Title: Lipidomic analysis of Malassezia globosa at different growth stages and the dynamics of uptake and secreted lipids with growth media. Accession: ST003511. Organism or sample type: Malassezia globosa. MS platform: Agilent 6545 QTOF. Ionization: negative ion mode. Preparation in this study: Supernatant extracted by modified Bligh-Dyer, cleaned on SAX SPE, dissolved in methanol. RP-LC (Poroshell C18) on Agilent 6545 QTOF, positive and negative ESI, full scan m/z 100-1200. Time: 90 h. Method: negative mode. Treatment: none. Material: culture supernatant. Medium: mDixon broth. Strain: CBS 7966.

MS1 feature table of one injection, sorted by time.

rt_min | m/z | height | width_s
27.47 | 233.009 | 2.0e3 | 7
27.51 | 176.020 | 2.1e3 | 25
27.51 | 107.013 | 1.1e3 | 4
27.51 | 247.025 | 1.3e3 | 4
27.53 | 175.022 | 1.6e3 | 13
27.54 | 223.021 | 1.6e3 | 9
27.55 | 192.015 | 1.5e3 | 3
27.57 | 222.023 | 1.7e3 | 8
27.59 | 194.010 | 1.0e3 | 3
27.61 | 119.025 | 1.1e3 | 2
27.63 | 223.024 | 1.5e3 | 4
27.66 | 255.234 | 9.9e2 | 4
27.67 | 221.024 | 2.4e3 | 23
27.67 | 116.934 | 1.3e3 | 5
27.71 | 177.017 | 2.3e3 | 32
27.74 | 223.020 | 1.7e3 | 10
27.76 | 179.013 | 2.4e3 | 6
27.76 | 148.008 | 1.3e3 | 3
27.79 | 219.030 | 1.6e3 | 11
27.88 | 107.025 | 1.2e3 | 5
27.91 | 223.023 | 1.6e3 | 11
27.91 | 151.021 | 1.1e3 | 2
27.94 | 182.988 | 1.8e3 | 2
27.98 | 207.010 | 1.2e3 | 2
28.06 | 115.921 | 1.3e3 | 3
28.07 | 805.986 | 1.1e3 | 7
28.09 | 155.874 | 1.5e3 | 7
28.09 | 180.923 | 1.1e3 | 2
28.12 | 223.029 | 1.1e3 | 3
28.13 | 204.016 | 1.4e3 | 12
28.13 | 221.800 | 1.7e3 | 9
28.13 | 154.015 | 1.2e3 | 5
28.17 | 181.009 | 1.1e3 | 4
28.18 | 116.026 | 1.2e3 | 5
28.18 | 138.860 | 1.4e3 | 2
28.19 | 114.936 | 1.0e3 | 9
28.21 | 223.798 | 2.4e3 | 30
28.23 | 225.796 | 1.3e3 | 14
28.25 | 157.871 | 1.1e3 | 2
28.26 | 149.005 | 1.5e3 | 3
28.28 | 127.897 | 1.3e3 | 2
28.32 | 134.877 | 1.1e3 | 17
28.35 | 165.041 | 1.1e3 | 3
28.36 | 132.879 | 1.1e3 | 10
28.37 | 232.763 | 1.7e3 | 1
28.40 | 107.025 | 1.5e3 | 2
28.42 | 175.022 | 1.2e3 | 2
28.45 | 155.874 | 1.5e3 | 8
28.46 | 107.013 | 1.0e3 | 3
28.48 | 163.908 | 1.1e3 | 2
28.51 | 109.009 | 1.5e3 | 3
28.52 | 119.025 | 1.3e3 | 3
28.53 | 111.004 | 1.6e3 | 5
28.59 | 225.016 | 1.1e3 | 4
28.60 | 284.268 | 1.1e3 | 2
28.60 | 116.025 | 1.2e3 | 2
28.63 | 222.023 | 1.6e3 | 3
28.64 | 174.828 | 1.7e3 | 3
28.71 | 110.007 | 1.0e3 | 2
28.71 | 222.024 | 1.5e3 | 3
28.73 | 155.874 | 1.3e3 | 5
28.74 | 161.004 | 1.8e3 | 4
28.74 | 104.001 | 1.1e3 | 2
28.74 | 146.961 | 1.1e3 | 5
28.75 | 155.011 | 2.0e3 | 5
28.79 | 154.015 | 1.6e3 | 25
28.79 | 109.041 | 1.7e3 | 8
28.80 | 168.836 | 2.0e3 | 50
28.87 | 172.831 | 2.6e3 | 6
28.88 | 153.016 | 1.8e3 | 10
28.91 | 180.013 | 1.1e3 | 9
28.92 | 116.026 | 1.5e3 | 3
28.93 | 130.017 | 1.9e3 | 4
28.94 | 119.025 | 1.3e3 | 3
28.99 | 134.877 | 1.1e3 | 10
29.04 | 223.020 | 1.6e3 | 6
29.06 | 178.016 | 2.4e3 | 3
29.11 | 107.025 | 1.4e3 | 2
29.12 | 157.016 | 1.1e3 | 3
29.12 | 222.021 | 1.4e3 | 2
29.12 | 104.001 | 9.9e2 | 7
29.16 | 138.860 | 1.0e3 | 8
29.19 | 159.009 | 2.9e3 | 7
29.22 | 174.956 | 1.4e3 | 5
29.24 | 205.014 | 1.6e3 | 5
29.25 | 154.015 | 1.3e3 | 4
29.26 | 177.018 | 2.4e3 | 3
29.26 | 204.016 | 1.6e3 | 4
29.30 | 1055.867 | 1.6e3 | 17
29.31 | 109.041 | 1.8e3 | 4
29.36 | 219.031 | 1.0e3 | 3
29.39 | 221.025 | 1.6e3 | 1
29.43 | 182.988 | 2.0e3 | 6
29.44 | 222.023 | 1.5e3 | 16
29.44 | 223.020 | 1.2e3 | 18
29.44 | 114.936 | 1.2e3 | 3
29.46 | 130.017 | 1.6e3 | 10
29.46 | 175.023 | 1.2e3 | 2
29.47 | 111.005 | 1.0e3 | 4
29.48 | 152.019 | 2.3e3 | 3
29.48 | 180.013 | 1.0e3 | 16
29.55 | 151.021 | 1.3e3 | 3
29.60 | 181.010 | 1.2e3 | 2
29.61 | 223.021 | 1.1e3 | 6
29.62 | 146.962 | 1.5e3 | 4
29.63 | 182.921 | 1.0e3 | 2
29.65 | 104.001 | 1.1e3 | 6
29.66 | 104.997 | 1.6e3 | 4
29.68 | 805.985 | 1.0e3 | 9
29.70 | 174.828 | 1.4e3 | 3
29.76 | 161.004 | 1.6e3 | 8
29.76 | 225.796 | 1.3e3 | 10
29.77 | 157.872 | 1.2e3 | 10
29.85 | 176.020 | 1.5e3 | 15
29.88 | 207.010 | 1.0e3 | 4
29.90 | 155.874 | 1.2e3 | 6
29.96 | 116.026 | 1.4e3 | 2
29.96 | 121.041 | 1.2e3 | 2
29.99 | 222.023 | 1.1e3 | 8
30.00 | 160.008 | 1.3e3 | 6
30.03 | 130.017 | 1.6e3 | 18
30.04 | 107.025 | 1.9e3 | 1
30.04 | 180.923 | 1.2e3 | 4
30.04 | 955.971 | 1.8e3 | 12
30.05 | 174.828 | 1.0e3 | 2
30.06 | 109.009 | 1.1e3 | 3
30.12 | 284.268 | 1.0e3 | 5
30.18 | 104.997 | 1.3e3 | 5
30.19 | 223.025 | 1.1e3 | 3
30.22 | 203.017 | 1.1e3 | 5
30.23 | 107.025 | 1.4e3 | 10
30.24 | 223.020 | 1.2e3 | 14
30.24 | 116.025 | 1.7e3 | 3
30.24 | 174.956 | 1.2e3 | 5
30.26 | 106.042 | 1.1e3 | 2
30.28 | 146.963 | 1.1e3 | 4
30.30 | 220.028 | 1.3e3 | 3
30.32 | 138.860 | 1.1e3 | 4
30.35 | 107.026 | 1.8e3 | 2
30.36 | 155.011 | 1.1e3 | 3
30.38 | 119.025 | 1.3e3 | 4
30.38 | 109.009 | 1.3e3 | 3
30.38 | 221.025 | 1.7e3 | 5
30.40 | 116.026 | 1.6e3 | 9
30.44 | 202.019 | 1.3e3 | 5
30.47 | 264.966 | 1.0e3 | 1
30.47 | 165.042 | 1.0e3 | 3
30.47 | 206.014 | 1.2e3 | 3
30.49 | 219.030 | 1.0e3 | 8
30.51 | 109.041 | 1.5e3 | 7
30.52 | 114.936 | 1.1e3 | 5
30.53 | 178.016 | 1.5e3 | 5
30.57 | 223.020 | 1.2e3 | 2
30.61 | 179.013 | 1.6e3 | 4
30.63 | 121.041 | 1.1e3 | 2
30.65 | 114.936 | 1.2e3 | 3
30.68 | 116.025 | 1.6e3 | 4
30.69 | 155.874 | 1.4e3 | 3
30.70 | 163.908 | 1.2e3 | 2
30.71 | 203.016 | 1.2e3 | 8
30.77 | 109.041 | 1.5e3 | 3
30.77 | 174.956 | 1.1e3 | 6
30.83 | 155.874 | 1.6e3 | 2
